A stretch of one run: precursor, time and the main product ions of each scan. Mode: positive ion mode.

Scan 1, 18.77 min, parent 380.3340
- s (50-100%): 380.3312
- m (10-50%): 98.0911
- w (0-10%): 378.3133, 365.3041, 364.2966, 126.1286, 109.0991, 105.0676, 99.0944

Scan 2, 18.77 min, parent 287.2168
- s (50-100%): 269.1947, 157.0729, 116.0529, 109.0915, 89.0272
- m (10-50%): 285.2069, 285.0897, 273.1288, 272.1594, 270.1178, 269.0996, 268.2135, 266.2260, 145.1078, 145.0486, 143.0714, 124.0414, 121.0186, 111.1152, 93.0695

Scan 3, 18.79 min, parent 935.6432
- s (50-100%): 328.2090, 327.2071
- m (10-50%): 633.4274, 632.4263, 631.4210, 329.2109
- w (0-10%): 634.4283

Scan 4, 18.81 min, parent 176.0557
- s (50-100%): 116.0448, 89.0317
- m (10-50%): 176.0566, 160.0277, 143.0780, 117.0569
- w (0-10%): 163.0219, 162.0273, 161.0417, 159.0333, 134.0387, 133.0178, 131.0859, 129.0748, 117.8952, 115.9620, 115.0425, 103.0470, 92.0512, 90.0348, 89.9839

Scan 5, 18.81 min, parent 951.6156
- s (50-100%): 344.1838, 343.1803
- m (10-50%): 649.4035, 648.3961, 647.3929, 345.1789
- w (0-10%): 650.3842, 346.1815

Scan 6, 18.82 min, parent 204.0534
- s (50-100%): 160.0227, 117.0540, 102.0446
- m (10-50%): 176.0550, 161.0231, 143.0721, 130.0613, 129.0523, 128.0464, 116.0499, 103.0406, 89.0282
- w (0-10%): 163.0245, 162.0217, 146.0619, 142.0565, 133.0469, 133.0107, 120.0428, 118.0565, 115.0550, 105.0571, 90.0359

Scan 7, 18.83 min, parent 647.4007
- s (50-100%): 343.1782
- m (10-50%): 345.1764, 344.1814, 305.2249
- w (0-10%): 645.4809, 342.3004, 327.2095, 306.2101, 288.2075, 287.2054

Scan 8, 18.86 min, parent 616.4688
- s (50-100%): 616.4622, 599.4358, 305.2251, 287.2141
- m (10-50%): 600.4318, 407.3000, 349.2617, 327.2028, 306.2251, 291.2211, 288.2144, 117.0858
- w (0-10%): 614.3776, 601.4195, 600.5786, 597.2873, 596.2780, 541.3876, 483.3485, 425.3110, 369.3300, 367.2758, 364.1877, 350.2684, 318.0862, 316.3235, 315.3077, 314.3078, 313.1872, 312.1268, 309.2271, 307.2141, 296.2861, 292.2187, 115.0732, 109.1129

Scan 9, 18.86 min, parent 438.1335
- s (50-100%): 390.1359, 305.2200
- m (10-50%): 423.2150, 405.2538, 404.2607, 403.2385, 391.1361, 388.2819, 387.2581, 385.2728, 372.0911, 368.2198, 367.2464, 353.2542, 346.1064, 343.1256, 342.1241, 331.0657, 325.2173, 320.1385, 300.1022, 299.0993, 297.2368, 296.1066, 291.0938, 289.0816, 287.2053, 284.1102, 283.0980, 276.0829, 275.0838, 273.1102, 270.1085, 269.1168, 131.0748, 93.0662

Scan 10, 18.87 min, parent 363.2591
- s (50-100%): 316.0766
- m (10-50%): 363.2563, 361.2285, 347.0966, 345.2411, 317.0765, 314.0666, 305.2245, 289.1024, 288.0931, 281.2490, 263.2392, 119.0823, 107.0931, 105.0642, 104.0469, 101.0542
- w (0-10%): 346.2063, 329.2301, 329.1425, 318.1133, 315.0850, 311.1757, 291.2090, 287.2279, 284.0915, 282.2368, 273.0816, 269.0793, 268.0832, 128.0528, 118.0516, 116.0463, 114.0401, 111.0904, 98.0923

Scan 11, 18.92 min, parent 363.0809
- s (50-100%): 316.0796
- m (10-50%): 317.0995, 315.0779, 268.0750
- w (0-10%): 363.0814, 361.3459, 361.1896, 361.0660, 345.2061, 318.0584, 316.2350, 314.0641, 299.2700, 288.0959, 287.0862, 281.2324, 271.0830, 270.0725, 162.0421, 144.0444, 129.0533, 119.0672, 118.0625, 117.0464, 105.0621, 104.0387

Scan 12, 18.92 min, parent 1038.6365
- s (50-100%): 1038.6287
- m (10-50%): 541.3221, 470.2794, 452.2973, 371.2254
- w (0-10%): 769.4445, 739.4915, 637.3717, 597.3484, 596.3907, 595.3784, 586.3213, 569.3424, 551.3445, 533.1616, 512.3321, 496.3174, 495.3605, 442.2881, 440.2927, 429.2469, 428.2377, 426.2461, 409.2728, 399.2353, 383.2765, 381.2714, 375.1948, 372.1936, 357.1983, 355.2357, 341.2190, 327.1951, 305.2192, 301.1847, 300.1856

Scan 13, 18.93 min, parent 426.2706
- s (50-100%): 285.2395
- m (10-50%): 424.2855, 373.3090, 356.2821, 355.2944, 305.2375
- w (0-10%): 408.2933, 407.2335, 398.3009, 393.2694, 392.2335, 391.2324, 383.1612, 382.2325, 379.1126, 374.2798, 371.2334, 366.2151, 363.1729, 361.2019, 360.2963, 337.3031, 328.2403, 313.1183, 308.1108, 299.2362, 291.1844, 289.2726, 287.2115, 287.0798, 286.1004, 282.1523, 281.1548, 116.0435, 111.0735, 107.0904

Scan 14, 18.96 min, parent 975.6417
- s (50-100%): 975.6332, 401.2405
- m (10-50%): 874.8859, 758.5052, 700.2874, 692.2725, 675.0746, 669.0084, 623.2674, 605.2995, 601.3756, 595.1995, 588.1399, 561.1360, 559.3668, 558.4033, 557.4737, 557.3768, 557.1763, 553.1290, 539.3915, 489.1485, 487.2028, 483.2214, 472.1439, 453.1763, 402.2637, 374.1268, 357.2957, 356.2672, 355.2578, 339.2594, 297.2684, 283.1143, 201.1100, 113.0949

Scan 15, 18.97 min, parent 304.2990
- s (50-100%): 304.3003, 287.2135
- m (10-50%): 288.2146
- w (0-10%): 91.0475

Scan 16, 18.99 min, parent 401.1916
- s (50-100%): 401.1884
- m (10-50%): 382.2634
- w (0-10%): 399.3291, 399.1597, 386.1673, 385.2220, 384.3195, 383.2241, 381.2646, 367.2080, 363.2581, 359.0149, 357.2191, 357.0926, 356.1383, 355.0252, 346.2523, 341.1587, 332.2359, 331.1423, 326.0305, 321.2278, 313.1202, 311.2697, 310.1953, 306.2372, 305.2260, 299.1757, 285.0683, 277.2182, 271.1967, 256.0928, 151.0861, 124.0711, 109.1086, 91.0434

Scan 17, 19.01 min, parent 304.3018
- s (50-100%): 304.2995
- m (10-50%): 287.2127, 91.0480
- w (0-10%): 288.2152, 92.0499

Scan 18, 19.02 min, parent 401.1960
- s (50-100%): 401.1928
- m (10-50%): 399.3183, 399.1837, 385.2512, 383.2752, 382.2615, 367.2029, 366.2794, 301.1436, 257.1237, 107.0816
- w (0-10%): 374.1282, 365.2942, 365.1495, 357.1425, 349.1724, 348.2697, 342.1023, 341.2266, 339.2414, 327.1330, 321.2178, 312.2303, 310.0701, 305.2208, 303.0882, 287.2097, 286.1198, 283.1703, 275.1992, 271.0372, 268.0907, 265.1746, 123.1172, 111.0102, 105.0561

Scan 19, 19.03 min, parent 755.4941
- s (50-100%): 755.4881
- m (10-50%): 470.1138, 469.0898, 401.2229, 399.1599, 378.0936, 355.2620, 305.2249
- w (0-10%): 753.4899, 753.3179, 752.4568, 740.3603, 555.3869, 544.2623, 449.3299, 423.1913, 418.1657, 402.2198, 398.1065, 387.4768, 379.1930, 379.1097, 377.2276, 373.1714, 369.0773, 366.0565, 356.2908, 356.0928, 331.1002, 330.1884, 329.1736, 327.2286, 310.0863, 287.2053, 102.0950, 100.0405

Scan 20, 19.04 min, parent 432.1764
- s (50-100%): 275.1174
- m (10-50%): 430.2879
- w (0-10%): 416.3264, 415.2790, 397.2642, 395.2840, 385.2205, 384.3488, 362.2486, 355.2761, 353.1924, 339.1103, 333.1900, 317.2364, 315.0969, 288.0918, 287.2377, 277.2076, 276.1174, 269.1038, 257.1051, 256.1065, 107.0900

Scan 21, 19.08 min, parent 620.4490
- s (50-100%): 618.4573, 602.4486, 584.4370, 467.3052, 466.3238, 305.2241, 273.0915
- m (10-50%): 617.4658, 604.1763, 585.4221, 543.5729, 511.3216, 494.1532, 436.2552, 408.2764, 407.1938, 403.2234, 401.2297, 393.2064, 383.2353, 378.2198, 378.0916, 338.1447, 327.1840, 325.1832, 319.2145, 313.0954, 306.2181, 303.1959, 297.2535, 291.2076, 122.0871, 117.0611, 109.0833, 105.0781, 102.0865

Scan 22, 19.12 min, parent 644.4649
- s (50-100%): 356.1110, 355.2335, 305.2205, 297.2086, 287.2272
- m (10-50%): 642.3035, 641.3163, 629.3602, 628.4149, 627.3946, 593.3198, 526.0791, 464.2986, 431.1712, 390.2667, 389.2936, 378.0848, 375.2047, 370.7496, 369.3670, 368.0455, 357.0727, 334.1115, 328.1943, 327.1976, 326.0987, 315.0932, 306.2337, 302.3007, 301.1296, 291.2062, 288.2000, 288.0773, 285.1491, 107.0853, 105.0624

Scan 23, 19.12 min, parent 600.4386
- s (50-100%): 581.3624, 527.3043, 392.2250, 360.2437, 353.2825, 305.2200, 105.0694
- m (10-50%): 598.4304, 583.3619, 582.3818, 579.5217, 563.3398, 555.3673, 480.2411, 472.1542, 466.2970, 438.0242, 409.2856, 405.1241, 402.3236, 402.2239, 401.2158, 398.1696, 385.3486, 376.2390, 371.1273, 357.1610, 352.1645, 341.2189, 327.1886, 315.2005, 301.1928, 285.0217, 278.1237, 269.2138, 106.0848

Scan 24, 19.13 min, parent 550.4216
- s (50-100%): 550.4260
- w (0-10%): 548.4016, 548.3102, 548.0693, 534.3577, 533.3489, 532.2192, 499.3191, 490.2567, 488.2857, 484.2318, 430.0726, 418.1623, 415.2983, 415.1328, 414.2958, 403.1163, 402.2906, 389.2713, 389.0869, 374.1044, 356.2572, 343.1411, 327.2275, 326.1989, 317.2076, 313.1586, 297.1198, 284.1296, 279.2364, 110.0565, 109.1113, 107.0957, 106.0504, 105.0688, 93.0636

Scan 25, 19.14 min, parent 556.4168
- s (50-100%): 464.2785
- m (10-50%): 554.3927, 554.2497, 553.2894, 537.5219, 524.2958, 520.3586, 519.2833, 502.3065, 496.2407, 491.2809, 484.1730, 466.2937, 438.2879, 423.2942, 389.2312, 357.2633, 349.1588, 328.1519, 310.2204, 307.1466, 305.2126, 291.2036, 286.1750, 284.2393, 273.1201, 269.2217, 261.0963, 133.0856, 109.0894, 105.0664, 91.0479
- w (0-10%): 501.2884, 285.2840, 265.1257, 99.0931

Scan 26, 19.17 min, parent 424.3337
- s (50-100%): 353.2805
- m (10-50%): 372.2912, 371.2929, 354.2798, 335.2712
- w (0-10%): 408.2740, 407.2968, 405.1971, 391.2766, 387.3059, 373.2564, 355.2713, 349.2460, 336.2614, 331.0866, 313.2235, 308.1409, 292.1105, 285.2372, 280.1454, 279.2209, 130.0728, 125.1003, 115.0787, 107.0860, 105.0679, 99.0743

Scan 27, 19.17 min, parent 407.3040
- s (50-100%): 371.2569
- m (10-50%): 389.2665, 372.2562, 353.2490, 325.2524
- w (0-10%): 405.2432, 391.2571, 390.2826, 387.2451, 373.2669, 371.4186, 369.2649, 363.2677, 360.1508, 356.2347, 355.2569, 354.2821, 335.2368, 326.2545, 307.2402, 299.1399, 295.2186, 293.2192, 291.2370, 290.2157, 289.2165, 289.0914, 285.1000, 282.0920, 270.3067, 146.1105, 119.0846, 118.0652, 105.0682

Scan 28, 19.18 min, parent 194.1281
- s (50-100%): 106.0585
- m (10-50%): 150.0569, 134.0506
- w (0-10%): 175.0411, 135.0657, 121.0845, 118.0644, 111.1462, 107.0334, 105.0741, 79.0464

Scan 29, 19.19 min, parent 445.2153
- s (50-100%): 105.0309
- m (10-50%): 443.3197, 398.1260, 316.0994, 117.0651
- w (0-10%): 443.1259, 429.2831, 427.3020, 426.3562, 426.1230, 399.1316, 397.1157, 386.2180, 385.1876, 384.2184, 383.2284, 317.0853, 312.0487, 194.1247, 131.0776, 118.0725, 106.0424, 91.0494

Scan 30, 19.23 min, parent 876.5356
- s (50-100%): 861.5107, 534.4022, 487.1831, 466.3070, 460.1556, 405.2089, 299.2526
- m (10-50%): 873.0234, 862.4942, 690.5353, 535.4990, 517.1053, 490.1429, 475.1628, 473.2627, 473.1605, 426.2454, 425.1486, 409.1115, 406.1699, 402.1054, 401.3662, 390.2764, 381.2420, 378.0602, 356.1121, 345.0875, 344.1333, 326.2185, 313.2737, 310.0363, 308.0983, 305.2198, 294.1330, 291.2086, 109.1166

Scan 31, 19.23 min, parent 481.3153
- s (50-100%): 479.2940, 466.2946, 463.2946, 427.3192, 367.2937
- m (10-50%): 465.2158, 464.3127, 462.3509, 445.2809, 438.0871, 436.2257, 395.3179, 388.6542, 384.3558, 383.3163, 372.1359, 363.2302, 360.1585, 349.2542, 348.1975, 347.2739, 341.2896, 339.7984, 336.0540, 335.1516, 326.1885, 312.0924, 301.1247, 297.2435, 293.1059, 287.0782, 278.1286, 265.1146, 116.0984, 107.0784, 105.0634

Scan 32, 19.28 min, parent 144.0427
- s (50-100%): 113.0239
- m (10-50%): 126.0429, 114.0286, 112.0136
- w (0-10%): 113.1190, 97.8581

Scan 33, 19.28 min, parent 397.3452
- s (50-100%): 97.0698
- m (10-50%): 395.3825, 380.2129, 372.1265, 365.2209, 363.2908, 359.2363, 344.0745, 343.4168, 343.2563, 339.9882, 334.0502, 330.6515, 328.3134, 326.1629, 316.1208, 307.2365, 300.1431, 293.2142, 289.1268, 285.1314, 283.1753, 283.0495, 281.2449, 279.2102, 279.0893, 274.0970, 262.1364, 256.0784, 170.0495, 112.0686, 105.0679, 91.0428
- w (0-10%): 344.2441, 287.2096, 267.0850

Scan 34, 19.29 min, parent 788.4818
- s (50-100%): 788.4925
- m (10-50%): 773.4808, 772.4844, 771.4231, 698.4670, 628.1623, 603.5402, 551.7100, 533.2022, 515.2990, 513.1005, 499.2008, 474.2333, 436.3651, 414.0910, 400.0908, 398.3604, 397.3321, 393.2719, 369.2381, 366.2486, 356.0976, 353.2206, 349.1825, 344.0278, 330.2893, 330.1316, 320.1791, 314.1083, 310.0756, 306.1869, 297.2016, 275.1413, 269.1565, 255.1568, 105.0681

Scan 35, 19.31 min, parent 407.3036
- s (50-100%): 355.2621
- m (10-50%): 407.3057, 405.1512, 390.2388, 388.2465, 387.2700, 373.2639, 356.2734, 335.2364, 256.1041, 105.0697, 93.0667
- w (0-10%): 391.3119, 388.3733, 370.2468, 354.2366, 343.2693, 339.1587, 337.2361, 333.1598, 327.2256, 313.2355, 309.2561, 308.2531, 302.1559, 290.0877, 273.1772, 270.2624, 252.0419, 182.0649, 143.0390, 129.0638, 118.0590, 96.0356, 95.0711, 91.0459

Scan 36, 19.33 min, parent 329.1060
- s (50-100%): 329.1019
- m (10-50%): 312.2867, 300.2903, 294.2938, 293.2126, 287.0987, 282.2800, 275.1842, 105.0630
- w (0-10%): 327.2044, 313.2894, 313.0858, 311.1271, 310.1700, 304.0608, 300.1750, 295.1484, 294.1985, 293.0598, 284.0551, 283.2650, 283.0678, 282.0887, 267.0808, 266.2713, 257.1640, 195.0295, 130.0627, 121.0281, 116.0502, 107.0869, 103.0531, 102.0500, 98.9744, 97.0681, 93.0561

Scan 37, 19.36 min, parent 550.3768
- s (50-100%): 414.3012
- m (10-50%): 415.3032
- w (0-10%): 548.3951, 534.3444, 416.2904, 385.3542, 340.2706, 339.2637, 321.2625, 91.0476

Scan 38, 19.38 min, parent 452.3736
- s (50-100%): 399.3208, 381.3153, 363.3003
- m (10-50%): 437.2146, 436.3027, 419.2477, 417.3246, 414.3098, 407.3236, 406.1482, 401.2987, 400.3477, 383.3020, 382.3186, 364.3174, 336.2061, 317.1313, 316.1962, 295.1363, 293.1485, 288.1977, 287.1963, 281.2004, 277.1585, 259.1273, 258.0994, 145.1066, 109.0688, 107.0807, 105.0701, 100.0739
- w (0-10%): 434.2742, 426.1387, 405.1059, 268.1327, 110.0583

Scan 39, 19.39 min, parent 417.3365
- s (50-100%): 401.2975, 399.2661, 381.3013, 369.1851, 363.2811, 130.0635
- m (10-50%): 402.3312, 400.1230, 398.3195, 384.3513, 383.2997, 382.3250, 379.3206, 371.1242, 357.2573, 356.2224, 345.3035, 325.1859, 323.2768, 316.2542, 314.1337, 308.0488, 287.2033, 275.1932, 271.2041, 257.2240, 255.1491, 247.2185, 188.1037, 144.0452, 135.0771, 129.0754, 129.0173, 111.0529, 107.1067, 99.0881

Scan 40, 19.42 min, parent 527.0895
- s (50-100%): 356.0607
- m (10-50%): 525.3173, 374.2717, 357.0574, 299.1279, 144.0435, 110.0563, 105.0712, 95.0834
- w (0-10%): 525.1268, 524.2783, 510.2621, 509.2345, 509.1393, 466.3142, 455.3177, 436.1219, 409.3613, 391.2529, 391.0912, 363.1082, 358.0471, 354.2318, 342.1110, 340.1370, 339.0092, 337.2630, 331.1693, 317.1264, 316.1110, 311.2276, 305.1826, 298.2374, 279.0293, 277.2228, 121.0661

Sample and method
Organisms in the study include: Salinispora, Pseudomonas stutzeri, Pseudomonas plecoglossicida, Bacillus velezensis
Acquired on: micrOTOF-Q II
Preparation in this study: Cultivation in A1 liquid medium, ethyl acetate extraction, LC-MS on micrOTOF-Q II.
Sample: medium: A1 liquid medium; material: culture extract; extract: ethyl acetate
Project: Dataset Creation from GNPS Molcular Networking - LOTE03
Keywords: Marine, Bacteria
Repository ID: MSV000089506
